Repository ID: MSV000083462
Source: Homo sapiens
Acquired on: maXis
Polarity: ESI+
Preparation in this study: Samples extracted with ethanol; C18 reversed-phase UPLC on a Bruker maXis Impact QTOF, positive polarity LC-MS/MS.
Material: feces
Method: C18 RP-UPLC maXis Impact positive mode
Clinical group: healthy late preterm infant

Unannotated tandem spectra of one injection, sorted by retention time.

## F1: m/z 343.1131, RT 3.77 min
peakList = [(81.0737, 363), (93.0730, 603), (95.0512, 557), (95.0903, 603), (97.0319, 392), (105.0376, 10000), (105.0746, 321), (106.0421, 523), (111.0857, 329), (123.0481, 388), (125.0649, 451), (131.0895, 376), (137.1009, 582), (140.0531, 701), (149.0999, 502), (151.0458, 485), (151.0798, 414), (153.0588, 321), (154.9353, 325), (159.1230, 359), (163.0806, 8491), (164.0849, 937), (165.0955, 342), (175.1184, 342), (181.0557, 6836), (182.0569, 565), (183.1043, 409), (215.0312, 380), (223.1399, 422), (237.0980, 540)]

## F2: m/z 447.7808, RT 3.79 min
peakList = [(73.0330, 1362), (89.0637, 8287), (102.0727, 2170), (103.0425, 2626), (124.0852, 1022), (125.1003, 1041), (133.0904, 10000), (139.0544, 836), (144.0823, 1848), (151.0451, 1527), (151.0823, 827), (160.0475, 1391), (174.0750, 1138), (177.1187, 3521), (178.1177, 817), (181.0553, 973), (196.0926, 1751), (209.1348, 846), (217.1229, 905), (218.1044, 788), (221.1489, 1207), (233.0852, 3055), (236.0753, 982), (240.1198, 963), (251.0851, 2032), (262.1332, 1080), (277.1036, 1235), (284.1435, 1002), (301.1095, 895), (303.1559, 3230), (425.2333, 3289), (425.7404, 836)]

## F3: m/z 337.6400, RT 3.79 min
peakList = [(87.0304, 1683), (91.0591, 632), (106.0688, 7949), (114.0409, 5015), (115.0252, 989), (118.0681, 1547), (128.0572, 2458), (130.0702, 1066), (132.0858, 1102), (134.0661, 680), (145.0822, 1060), (146.0650, 1300), (147.0963, 1820), (157.0817, 1075), (158.0679, 724), (160.0477, 10000), (161.0518, 914), (173.0781, 1357), (174.0636, 2363), (175.0917, 1514), (181.0565, 1743), (189.0741, 1113), (194.1033, 864), (201.0721, 2783), (213.0730, 754), (216.0924, 656), (222.0996, 731), (227.1243, 653), (243.0979, 914), (259.0807, 927), (261.1133, 790), (279.1212, 1096), (307.1194, 977), (324.1455, 632), (333.1046, 1176), (335.1941, 1176)]

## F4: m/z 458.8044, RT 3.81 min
peakList = [(58.0465, 312), (73.0335, 1219), (80.0594, 889), (87.0486, 1180), (89.0636, 9033), (90.0670, 542), (102.0723, 1664), (111.0803, 424), (115.0810, 260), (116.0764, 293), (122.0657, 251), (124.0854, 1702), (131.0734, 393), (133.0906, 10000), (134.0955, 594), (144.0817, 546), (146.0990, 840), (155.1043, 1005), (159.1115, 244), (175.1024, 278), (177.1179, 3320), (181.0562, 266), (199.1003, 273), (204.0517, 262), (215.0310, 242), (216.1311, 323), (221.1446, 950), (232.0759, 379), (233.0832, 596), (251.1675, 474), (261.1247, 312), (263.0895, 330), (301.1011, 544), (303.1527, 251), (391.2083, 307), (457.2509, 1774)]

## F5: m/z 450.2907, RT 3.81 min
peakList = [(58.0476, 611), (73.0334, 2698), (80.0584, 2090), (87.0466, 635), (89.0633, 9756), (102.0722, 3872), (103.0435, 1180), (105.0369, 370), (111.0774, 872), (117.0955, 374), (119.0906, 460), (124.0851, 3389), (127.0464, 441), (131.0750, 393), (133.0909, 10000), (134.0948, 521), (145.1058, 559), (146.0964, 479), (151.0429, 460), (155.1050, 588), (161.1032, 360), (167.0740, 853), (177.1168, 2578), (178.1242, 725), (181.0580, 521), (195.1079, 403), (221.1456, 602), (233.0883, 417), (237.1221, 526), (257.0768, 388), (269.1948, 365), (435.2498, 408), (447.2548, 673), (447.7553, 403)]

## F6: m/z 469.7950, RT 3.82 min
peakList = [(80.0580, 955), (89.0638, 8121), (90.0670, 670), (102.0709, 802), (124.0858, 889), (131.0747, 396), (133.0908, 10000), (134.0930, 583), (144.0822, 2236), (155.1044, 781), (166.0951, 898), (177.1180, 5187), (188.1093, 429), (196.0931, 796), (207.0627, 832), (218.1061, 874), (221.1478, 471), (233.0779, 763), (240.1196, 1192), (251.0890, 1309), (261.1179, 559), (262.1319, 622), (277.1051, 982), (284.1458, 643), (321.1359, 1078), (344.1860, 907), (365.1604, 417), (425.2345, 447), (447.2510, 2246), (447.7499, 955), (467.2078, 468), (467.2766, 1925)]

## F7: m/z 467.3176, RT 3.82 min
peakList = [(73.0327, 500), (80.0582, 815), (87.0482, 828), (89.0640, 8408), (90.0677, 609), (102.0713, 1530), (107.0723, 500), (124.0851, 1257), (131.0772, 828), (133.0907, 10000), (144.0829, 2018), (146.0988, 496), (155.1048, 1072), (166.0961, 1097), (177.1170, 5938), (178.1255, 567), (196.0939, 862), (205.0939, 467), (218.1104, 513), (221.1428, 1110), (227.1114, 467), (233.0772, 588), (240.1197, 1190), (251.0876, 1689), (261.1203, 513), (262.1317, 938), (267.1741, 538), (277.1037, 1042), (344.1854, 1349), (447.2468, 1392), (447.7534, 710), (464.2441, 513), (465.2268, 1147), (465.2598, 1908), (465.3004, 1190)]

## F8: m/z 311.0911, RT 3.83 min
peakList = [(92.0535, 1930), (108.0484, 3455), (110.0643, 296), (125.0624, 249), (127.0547, 359), (141.0581, 340), (149.0647, 500), (154.0664, 1002), (155.0743, 809), (156.0169, 4290), (156.0821, 10000), (157.0197, 253), (157.0842, 648), (173.0646, 696), (218.0301, 840), (230.0880, 439), (245.1111, 1191), (311.0916, 2273)]

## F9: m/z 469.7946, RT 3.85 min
peakList = [(58.0456, 509), (73.0329, 2529), (80.0575, 814), (87.0479, 1262), (89.0639, 10000), (102.0719, 3569), (103.0428, 747), (111.0779, 620), (124.0854, 1560), (131.0920, 941), (133.0901, 8794), (139.0793, 437), (142.9430, 858), (146.0999, 609), (155.1050, 620), (159.1229, 681), (166.0978, 421), (175.1012, 725), (177.1157, 2700), (188.1107, 476), (197.1377, 476), (211.1533, 509), (221.1451, 559), (233.0877, 465), (240.1161, 509), (251.0891, 476), (251.1872, 559), (252.1929, 520), (261.1227, 559), (351.1831, 659), (409.2008, 465), (467.2723, 2502), (468.2659, 482)]

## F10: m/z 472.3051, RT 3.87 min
peakList = [(73.0323, 2515), (80.0593, 2847), (87.0486, 1126), (89.0636, 10000), (90.0681, 688), (102.0715, 4463), (111.0773, 648), (115.0788, 1005), (124.0844, 4133), (133.0900, 9238), (142.9444, 1740), (147.1210, 958), (155.1079, 1180), (159.1205, 587), (177.1171, 2421), (178.1235, 634), (221.1460, 540), (233.0874, 715), (251.1899, 2030), (261.1228, 748), (265.1505, 762), (345.1861, 701), (349.1811, 566), (374.2843, 573), (469.2646, 1011)]

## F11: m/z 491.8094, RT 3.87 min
peakList = [(80.0571, 376), (87.0486, 553), (89.0638, 6576), (102.0721, 970), (103.0432, 534), (111.0762, 511), (124.0862, 1011), (133.0907, 10000), (134.0937, 850), (144.0831, 2249), (146.0983, 406), (155.1049, 1188), (166.0946, 700), (175.1073, 406), (177.1173, 4644), (178.1201, 831), (196.0932, 523), (205.0934, 365), (207.0623, 564), (218.1075, 587), (221.1441, 1038), (233.0790, 628), (240.1210, 730), (249.1215, 481), (251.0924, 421), (265.1731, 651), (277.1046, 1057), (347.1465, 410), (347.1729, 384), (469.2656, 1400), (489.2647, 463)]

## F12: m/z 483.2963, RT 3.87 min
peakList = [(73.0332, 1560), (80.0576, 1581), (87.0478, 1102), (89.0641, 9360), (90.0675, 582), (97.0692, 1071), (102.0711, 2461), (103.0426, 628), (124.0861, 1226), (131.0737, 597), (133.0902, 10000), (134.0934, 710), (137.1009, 638), (141.0240, 623), (144.0818, 1664), (145.1054, 670), (146.0990, 788), (151.0444, 551), (155.1059, 685), (159.1203, 628), (177.1179, 3811), (180.1081, 809), (188.1121, 716), (209.1425, 782), (221.1441, 937), (227.1484, 561), (269.1988, 644), (283.1834, 654), (305.2231, 1050), (315.1765, 608), (317.2409, 891), (335.2469, 1251), (345.1553, 664), (410.2855, 865), (481.2552, 1467), (481.2997, 618)]

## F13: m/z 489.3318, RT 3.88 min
peakList = [(87.0489, 1198), (89.0642, 7168), (102.0720, 970), (103.0439, 1912), (107.0895, 728), (124.0844, 1420), (131.0750, 635), (133.0623, 934), (133.0902, 10000), (134.0945, 813), (144.0811, 1583), (146.0936, 799), (155.1043, 942), (166.0964, 1041), (177.1179, 6362), (180.1085, 963), (207.0590, 592), (218.1098, 977), (221.1451, 1754), (233.0824, 1327), (240.1223, 692), (251.0875, 1099), (262.1322, 806), (277.1097, 571), (281.1435, 571), (287.1867, 563), (306.1591, 692), (315.1801, 1512), (321.1332, 784), (343.1776, 856), (469.7766, 613), (486.2432, 1184), (487.3115, 706)]

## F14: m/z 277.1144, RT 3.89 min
peakList = [(91.0602, 514), (108.0478, 540), (120.0860, 665), (137.0629, 856), (149.0634, 514), (162.0939, 678), (177.1228, 533), (211.0824, 1106), (225.0977, 527), (232.1782, 678), (237.0967, 612), (277.1142, 10000)]

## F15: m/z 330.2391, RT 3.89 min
peakList = [(67.0583, 327), (85.0329, 299), (105.0373, 1960), (109.1054, 4192), (110.1088, 388), (127.1163, 1404), (144.1087, 464), (149.0652, 10000), (150.0688, 663), (241.1062, 216), (255.1211, 424), (330.2392, 2085)]

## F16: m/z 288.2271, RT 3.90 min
peakList = [(85.0323, 10000), (86.0358, 493), (93.0722, 454), (105.0736, 504), (123.0849, 318), (129.0791, 322), (143.0891, 419), (144.1066, 1210), (145.1301, 481), (147.1230, 372), (157.1077, 516), (168.0868, 299), (169.0933, 989), (229.1510, 1877), (230.1571, 349), (288.2299, 1672)]

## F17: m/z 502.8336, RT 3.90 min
peakList = [(73.0295, 309), (80.0584, 638), (87.0479, 699), (89.0638, 7729), (90.0663, 588), (102.0717, 1798), (107.0756, 411), (111.0793, 329), (115.0799, 326), (124.0860, 1155), (131.0738, 326), (133.0909, 10000), (134.0935, 961), (144.0820, 1155), (146.1011, 435), (155.1045, 614), (159.1079, 267), (166.0952, 479), (175.1024, 441), (177.1180, 4182), (178.1210, 529), (181.0528, 388), (190.9593, 326), (219.1286, 311), (221.1452, 790), (232.1393, 350), (243.1290, 329), (293.1477, 309), (343.1726, 279), (369.1149, 317), (375.1775, 314), (379.1946, 309), (423.1301, 367), (441.1386, 458), (459.1500, 1395), (501.2793, 2404)]

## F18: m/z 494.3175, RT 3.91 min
peakList = [(58.0479, 944), (73.0329, 1978), (80.0591, 2502), (87.0475, 2050), (89.0632, 9199), (102.0718, 2700), (103.0427, 1296), (111.0783, 657), (123.0480, 502), (124.0857, 2174), (126.0249, 621), (127.0832, 466), (131.0766, 466), (133.0910, 10000), (146.1010, 753), (151.0492, 544), (170.0688, 460), (175.1020, 603), (177.1181, 5088), (181.0567, 896), (221.1480, 681), (233.0871, 699), (241.1408, 514), (243.1316, 502), (255.2187, 550), (269.2044, 681), (297.2301, 776), (299.1494, 454), (337.1235, 460), (365.1673, 693), (475.1834, 1625), (491.2348, 532), (491.2819, 1296), (491.7892, 711), (492.2757, 573)]

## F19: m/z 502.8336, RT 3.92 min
peakList = [(80.0592, 1256), (87.0476, 1388), (89.0644, 8423), (102.0727, 1647), (103.0426, 637), (109.1049, 585), (115.0837, 488), (117.0961, 568), (124.0847, 1658), (133.0906, 10000), (141.0958, 493), (144.0819, 1216), (146.0957, 557), (151.1169, 551), (155.1082, 729), (171.1171, 459), (177.1194, 3643), (178.1208, 551), (181.0555, 499), (193.1673, 648), (197.1367, 585), (207.1265, 465), (221.1454, 952), (233.0901, 614), (244.1047, 895), (291.1564, 591), (379.1872, 539), (459.1555, 999), (501.2862, 1715)]

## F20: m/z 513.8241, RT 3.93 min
peakList = [(73.0327, 927), (80.0595, 966), (87.0495, 1449), (89.0645, 7388), (90.0687, 680), (102.0715, 3926), (103.0437, 1545), (124.0867, 2325), (125.0985, 595), (126.0273, 1107), (126.0987, 595), (127.0421, 894), (133.0911, 10000), (135.1219, 1815), (137.1014, 742), (144.0822, 1663), (145.0574, 539), (146.0991, 910), (151.1523, 618), (155.1085, 1236), (166.0962, 657), (175.1550, 1028), (177.1184, 3074), (181.0590, 759), (193.1649, 1382), (211.1784, 1641), (212.1803, 623), (221.1459, 652), (228.1170, 944), (233.0875, 618), (283.1849, 579), (305.1478, 1943), (335.2445, 1511), (353.2581, 753), (478.2734, 859), (511.2656, 567)]

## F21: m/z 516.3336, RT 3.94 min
peakList = [(73.0333, 1880), (80.0584, 800), (87.0480, 1377), (89.0638, 10000), (102.0722, 2649), (103.0417, 842), (107.0744, 647), (109.1053, 1108), (111.0795, 670), (117.0974, 456), (119.0913, 582), (124.0858, 2010), (126.0268, 1759), (127.0452, 628), (133.0901, 9277), (135.1227, 842), (142.0972, 600), (146.0996, 875), (151.0444, 861), (155.1047, 1749), (159.1191, 535), (175.0974, 540), (175.1541, 1349), (177.1198, 2798), (193.1640, 1052), (211.1763, 1852), (212.1808, 475), (221.1449, 1066), (228.1085, 805), (281.2307, 670), (303.1196, 479), (305.1472, 3118), (306.1523, 623), (337.2657, 810), (513.2927, 1042), (513.7983, 573)]

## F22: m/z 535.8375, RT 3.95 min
peakList = [(80.0582, 792), (87.0487, 1517), (89.0642, 8291), (102.0723, 786), (122.0682, 466), (124.0840, 756), (131.0749, 839), (133.0911, 10000), (134.0940, 684), (144.0829, 3264), (146.0972, 570), (148.0130, 433), (155.1056, 1111), (166.0975, 1240), (175.1045, 541), (177.1184, 5967), (178.1238, 756), (181.0592, 583), (188.1123, 953), (207.0724, 550), (221.1451, 2050), (222.1488, 460), (262.1329, 490), (294.1526, 621), (321.1315, 445), (337.1172, 460), (479.2726, 609), (533.3094, 517), (534.2930, 558)]

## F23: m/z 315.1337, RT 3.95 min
peakList = [(105.0379, 3872), (106.0409, 272), (149.0652, 10000), (150.0694, 1000)]

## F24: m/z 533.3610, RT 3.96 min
peakList = [(87.0484, 891), (89.0631, 6040), (102.0735, 1901), (103.0439, 675), (122.0309, 707), (124.0853, 1538), (133.0911, 10000), (134.0948, 519), (144.0812, 1492), (146.1001, 533), (155.1040, 840), (177.1189, 5405), (178.1229, 794), (183.1067, 464), (199.1344, 592), (199.1560, 510), (208.0727, 735), (221.1442, 1997), (227.1505, 473), (276.1437, 555), (277.1077, 905), (295.2138, 1221), (305.1520, 624), (313.2262, 1259), (321.1356, 688), (331.2410, 1194), (335.2496, 510), (347.1811, 464), (435.2347, 1042), (452.2643, 1042), (462.2797, 675), (479.2482, 464), (513.3000, 624), (513.7989, 583), (531.2901, 905)]

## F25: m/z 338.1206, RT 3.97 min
peakList = [(130.0703, 4387), (146.0665, 2935), (149.0647, 4420), (156.0847, 3870), (161.1021, 5000), (168.0887, 2676), (169.0859, 4611), (179.1180, 2968), (200.1469, 2807), (215.0882, 9611), (259.0942, 3580), (275.0685, 4934), (277.1095, 2581), (297.0576, 3128), (299.2392, 3451), (336.1937, 2676), (338.1176, 10000)]

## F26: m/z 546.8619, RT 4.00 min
peakList = [(80.0580, 249), (87.0489, 242), (89.0637, 2585), (102.0720, 662), (103.0461, 263), (124.0859, 435), (131.0767, 280), (133.0913, 3025), (144.0824, 590), (155.1076, 248), (175.1008, 332), (177.1182, 1351), (181.0543, 277), (221.1454, 353), (233.0862, 1288), (335.1936, 276), (337.1173, 10000), (338.1204, 2703), (339.1216, 204), (365.1578, 211), (545.2543, 234), (545.3085, 536)]

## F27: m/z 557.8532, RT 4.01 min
peakList = [(73.0325, 1228), (80.0595, 660), (87.0495, 1216), (89.0641, 6982), (102.0716, 2793), (103.0445, 898), (107.0703, 591), (111.0762, 545), (117.0947, 602), (124.0857, 2832), (126.0266, 985), (131.0767, 939), (133.0914, 10000), (134.0950, 527), (139.0822, 574), (144.0834, 1176), (146.0994, 1113), (149.0683, 748), (151.0462, 1193), (155.1087, 579), (161.1369, 469), (164.1121, 469), (165.1087, 620), (166.0963, 944), (167.0763, 522), (175.1019, 487), (177.1193, 2815), (178.1207, 585), (221.1475, 748), (237.1407, 608), (237.1673, 527), (276.1414, 498), (277.1050, 527), (337.1203, 997), (347.1976, 527), (555.3048, 1049)]

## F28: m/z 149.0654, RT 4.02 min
peakList = [(77.0428, 1921), (95.0538, 4736), (103.0589, 392), (105.0396, 10000), (106.0419, 958), (149.0658, 1443)]

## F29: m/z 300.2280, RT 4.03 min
peakList = [(69.0749, 818), (85.0329, 10000), (86.0347, 742), (93.0746, 363), (95.0931, 277), (105.0392, 363), (105.0749, 299), (111.1219, 1295), (119.0888, 280), (121.0703, 218), (121.1064, 472), (131.0916, 206), (139.1170, 1632), (140.1204, 360), (144.1078, 1326), (149.0646, 839), (171.0720, 673), (171.1212, 206), (241.1537, 2177), (242.1574, 334), (300.2274, 2229)]

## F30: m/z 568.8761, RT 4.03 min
peakList = [(80.0591, 803), (89.0637, 3997), (90.0683, 416), (102.0716, 826), (104.1106, 495), (111.0779, 514), (124.0865, 630), (131.0749, 443), (133.0914, 10000), (134.0909, 425), (144.0827, 1541), (146.1003, 598), (155.1065, 1630), (159.1047, 537), (166.0952, 453), (175.1053, 621), (177.1181, 4402), (178.1227, 490), (181.0565, 1102), (184.0805, 1232), (191.1161, 406), (201.1369, 369), (221.1430, 574), (233.0842, 397), (239.1491, 523), (337.1150, 443), (435.2327, 374), (469.1730, 1107), (469.3006, 388), (487.1868, 1144), (566.3304, 429), (567.2425, 397), (567.3315, 2198)]

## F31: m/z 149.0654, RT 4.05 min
peakList = [(77.0436, 2920), (95.0526, 3198), (96.0561, 345), (105.0394, 10000), (106.0505, 930), (149.0651, 1687)]

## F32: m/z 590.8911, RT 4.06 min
peakList = [(80.0597, 527), (87.0476, 936), (89.0644, 7563), (90.0679, 350), (102.0723, 1307), (117.0929, 386), (124.0857, 1998), (133.0914, 10000), (134.0940, 1163), (135.1039, 418), (144.0835, 1068), (146.0997, 1226), (154.9980, 790), (155.1073, 1276), (166.0967, 1144), (175.1040, 486), (177.1193, 5264), (181.0562, 1017), (211.9383, 422), (221.1461, 1761), (229.9487, 350), (245.1978, 354), (246.9917, 359), (265.1752, 368), (277.1209, 381), (337.1140, 800), (365.1509, 604), (387.1745, 1068), (406.1960, 345), (469.1786, 554), (485.1147, 422), (485.1490, 1031), (486.1490, 481), (487.1811, 845), (589.2900, 527), (589.3336, 1821)]

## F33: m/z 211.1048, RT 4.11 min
peakList = [(77.0426, 502), (95.0534, 1461), (105.0390, 10000), (106.0429, 561), (149.0655, 5513), (150.0682, 346)]

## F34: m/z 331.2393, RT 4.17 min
peakList = [(105.0385, 2487), (149.0655, 10000), (150.0685, 1163)]

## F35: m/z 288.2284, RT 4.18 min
peakList = [(85.0326, 10000), (86.0360, 492), (127.1159, 267), (144.1077, 1581), (229.1528, 1197), (288.2271, 1837)]

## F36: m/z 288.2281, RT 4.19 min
peakList = [(84.0869, 262), (85.0326, 10000), (86.0362, 367), (87.0352, 216), (127.1168, 395), (129.0841, 367), (144.1074, 1221), (173.1400, 222), (229.1531, 1131), (288.2278, 1820)]

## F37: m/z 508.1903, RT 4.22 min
peakList = [(121.0703, 500), (126.0269, 842), (133.1058, 345), (145.1089, 345), (209.1380, 1164), (211.1549, 479), (223.1569, 518), (227.0929, 448), (227.1490, 526), (229.0651, 355), (233.0859, 350), (255.0857, 1148), (263.0908, 583), (279.0821, 459), (281.0997, 749), (291.0896, 1366), (299.1131, 869), (299.2437, 656), (309.0978, 10000), (310.1024, 1566), (315.2223, 687), (327.1078, 2136), (328.1107, 638), (331.2394, 363), (333.2337, 1998), (337.1201, 381), (351.2468, 627), (418.1623, 474), (444.1732, 448), (458.2565, 536), (462.1859, 544), (476.2686, 378), (490.1790, 1433), (491.1792, 586), (505.2639, 521), (508.1923, 869)]

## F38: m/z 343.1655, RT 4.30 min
peakList = [(81.0728, 383), (91.0594, 341), (95.0529, 482), (97.0694, 762), (105.0372, 9082), (106.0411, 467), (107.0892, 531), (111.0878, 353), (119.0873, 311), (121.1040, 539), (123.0845, 1476), (123.1216, 543), (127.1167, 827), (131.0923, 512), (135.0874, 679), (137.1011, 543), (145.1056, 379), (147.0838, 395), (147.1227, 357), (149.1014, 425), (151.1177, 853), (153.0952, 406), (155.1105, 368), (159.1176, 311), (163.0806, 10000), (163.1131, 349), (164.0861, 941), (165.0957, 459), (165.1333, 550), (189.1351, 523), (193.1651, 546), (207.1446, 463), (211.1762, 470), (235.1778, 444), (275.2103, 550), (293.2210, 550)]

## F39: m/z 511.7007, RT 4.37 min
peakList = [(106.0680, 2009), (119.0905, 1224), (126.0268, 2030), (133.1065, 1354), (147.1232, 1702), (157.1075, 1354), (159.1213, 1578), (160.0488, 5142), (161.1385, 1641), (174.0639, 1346), (199.1535, 1190), (201.0695, 1285), (213.1715, 1504), (215.1834, 1203), (227.1515, 2632), (255.2192, 1305), (259.0824, 1320), (269.2011, 2406), (273.2279, 1339), (296.2154, 1476), (297.2307, 3342), (307.1234, 1196), (314.2325, 1373), (315.2413, 3965), (324.1480, 1476), (332.2407, 1203), (333.1037, 2727), (333.2543, 1838), (335.2493, 4724), (337.2681, 3916), (355.2753, 10000), (380.3064, 1777), (460.2655, 5249), (478.2811, 2583), (509.2820, 1948), (509.3220, 1989)]

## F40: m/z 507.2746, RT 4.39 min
peakList = [(141.0248, 472), (145.1062, 602), (147.0847, 441), (147.1215, 518), (161.1021, 499), (169.1066, 391), (171.1221, 839), (173.1008, 459), (175.1165, 445), (185.1376, 834), (187.1528, 1088), (201.1716, 430), (211.1563, 1068), (225.1692, 585), (229.1664, 2939), (230.1682, 513), (237.1711, 445), (243.1827, 1203), (245.1949, 416), (253.2018, 1373), (254.2087, 427), (255.1833, 1509), (269.1981, 1849), (270.2032, 430), (271.2137, 4036), (272.2173, 733), (277.2027, 443), (295.2152, 4854), (296.2176, 1206), (297.2234, 443), (313.2263, 10000), (314.2288, 2805), (315.2364, 450), (331.2368, 9766), (332.2399, 2051), (507.2759, 661)]
